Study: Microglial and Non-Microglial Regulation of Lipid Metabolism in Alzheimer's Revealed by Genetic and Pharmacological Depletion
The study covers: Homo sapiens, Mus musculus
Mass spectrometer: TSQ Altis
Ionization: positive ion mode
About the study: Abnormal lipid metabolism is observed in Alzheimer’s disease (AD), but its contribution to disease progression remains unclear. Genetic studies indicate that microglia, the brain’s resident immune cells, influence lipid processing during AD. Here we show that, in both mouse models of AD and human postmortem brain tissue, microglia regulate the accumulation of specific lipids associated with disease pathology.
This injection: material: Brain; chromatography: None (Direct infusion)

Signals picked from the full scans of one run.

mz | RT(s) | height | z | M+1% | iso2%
661.4 | 57 | 9.5e5 | - | - | -
660.5 | 57 | 6.6e5 | - | - | -
827.5 | 57 | 5.9e5 | - | - | -
659.3 | 57 | 5.7e5 | - | - | -
545.3 | 57 | 5.2e5 | - | - | -
575.9 | 57 | 4.4e5 | - | - | -
583.2 | 57 | 3.7e5 | - | - | -
557.7 | 57 | 3.7e5 | - | - | -
532.9 | 57 | 3.7e5 | - | - | -
628.3 | 57 | 3.6e5 | - | - | -
920.5 | 57 | 3.4e5 | - | - | -
536.4 | 57 | 3.3e5 | - | - | -
612.3 | 57 | 3.2e5 | - | - | -
538.3 | 58 | 1.0e6 | - | - | -
859.5 | 58 | 7.0e5 | - | - | -
512.5 | 58 | 6.6e5 | - | - | -
939.5 | 58 | 4.2e5 | - | - | -
687.8 | 58 | 4.1e5 | - | - | -
591.2 | 58 | 3.7e5 | - | - | -
847.2 | 58 | 3.5e5 | - | - | -
641.9 | 58 | 6.4e5 | - | - | -
993.5 | 58 | 4.6e5 | 1 | 96 | -
573.9 | 58 | 4.0e5 | - | - | -
605.5 | 58 | 3.9e5 | - | - | -
684.4 | 58 | 3.4e5 | - | - | -
802.0 | 58 | 3.4e5 | - | - | -
624.7 | 58 | 3.4e5 | - | - | -
558.3 | 58 | 3.4e5 | - | - | -
614.2 | 58 | 3.3e5 | - | - | -
996.4 | 58 | 3.3e5 | - | - | -
958.6 | 58 | 3.3e5 | - | - | -
540.4 | 58 | 3.2e5 | - | - | -
962.6 | 58 | 3.2e5 | - | - | -
786.6 | 59 | 2.0e6 | - | - | -
652.4 | 59 | 4.7e5 | - | - | -
567.7 | 59 | 4.3e5 | - | - | -
532.2 | 59 | 4.3e5 | - | - | -
656.4 | 59 | 4.0e5 | - | - | -
507.2 | 59 | 3.8e5 | - | - | -
627.4 | 59 | 3.7e5 | - | - | -
898.6 | 59 | 3.6e5 | - | - | -
631.3 | 59 | 8.5e5 | - | - | -
631.8 | 59 | 6.9e5 | - | - | -
633.4 | 59 | 6.2e5 | - | - | -
550.4 | 59 | 5.9e5 | - | - | -
915.5 | 59 | 5.7e5 | - | - | -
657.4 | 59 | 5.5e5 | - | - | -
533.2 | 59 | 5.2e5 | - | - | -
617.8 | 59 | 4.4e5 | - | - | -
744.8 | 59 | 4.2e5 | - | - | -
597.7 | 59 | 4.1e5 | - | - | -
604.3 | 59 | 4.1e5 | - | - | -
658.6 | 59 | 4.0e5 | - | - | -
645.4 | 59 | 3.7e5 | - | - | -
639.3 | 59 | 3.4e5 | - | - | -
901.1 | 59 | 3.3e5 | 1 | 86 | -
764.0 | 59 | 3.2e5 | - | - | -
824.5 | 60 | 1.5e6 | - | - | -
823.5 | 60 | 9.0e5 | - | - | -
593.4 | 60 | 6.3e5 | - | - | -
823.0 | 60 | 4.5e5 | - | - | -
745.6 | 60 | 4.3e5 | - | - | -
570.6 | 60 | 4.2e5 | - | - | -
955.4 | 60 | 3.8e5 | - | - | -
962.3 | 60 | 3.6e5 | - | - | -
897.5 | 60 | 3.6e5 | - | - | -
601.6 | 60 | 3.5e5 | - | - | -
917.4 | 60 | 3.5e5 | - | - | -
626.3 | 60 | 3.4e5 | - | - | -
896.8 | 60 | 3.2e5 | - | - | -
654.3 | 60 | 6.9e5 | - | - | -
655.2 | 60 | 5.5e5 | - | - | -
777.9 | 60 | 5.1e5 | - | - | -
660.9 | 60 | 3.7e5 | - | - | -
661.9 | 60 | 3.5e5 | - | - | -
749.5 | 301 | 6.1e5 | - | - | -
950.5 | 303 | 3.3e5 | - | - | -
992.5 | 303 | 5.1e5 | - | - | -
606.1 | 304 | 4.0e5 | - | - | -
859.8 | 304 | 3.2e5 | - | - | -
668.0 | 305 | 3.4e5 | - | - | -
641.1 | 307 | 3.8e5 | 1 | 58 | -
745.4 | 307 | 5.2e5 | - | - | -
748.9 | 307 | 3.4e5 | - | - | -
639.5 | 308 | 5.4e5 | - | - | -
875.5 | 308 | 5.0e5 | - | - | -
638.4 | 308 | 4.5e5 | - | - | -
730.1 | 308 | 3.5e5 | - | - | -
731.7 | 308 | 3.2e5 | - | - | -
835.5 | 309 | 6.8e5 | - | - | -
922.5 | 311 | 4.1e5 | 1 | 54 | -
744.5 | 313 | 5.9e5 | - | - | -
669.3 | 315 | 1.4e6 | - | - | -
921.5 | 315 | 4.9e5 | - | - | -
876.4 | 315 | 3.8e5 | - | - | -
605.4 | 315 | 3.6e5 | - | - | -
911.6 | 317 | 6.9e5 | - | - | -
712.1 | 317 | 3.6e5 | - | - | -
686.3 | 317 | 3.6e5 | - | - | -
731.7 | 318 | 4.5e5 | 1 | 68 | -
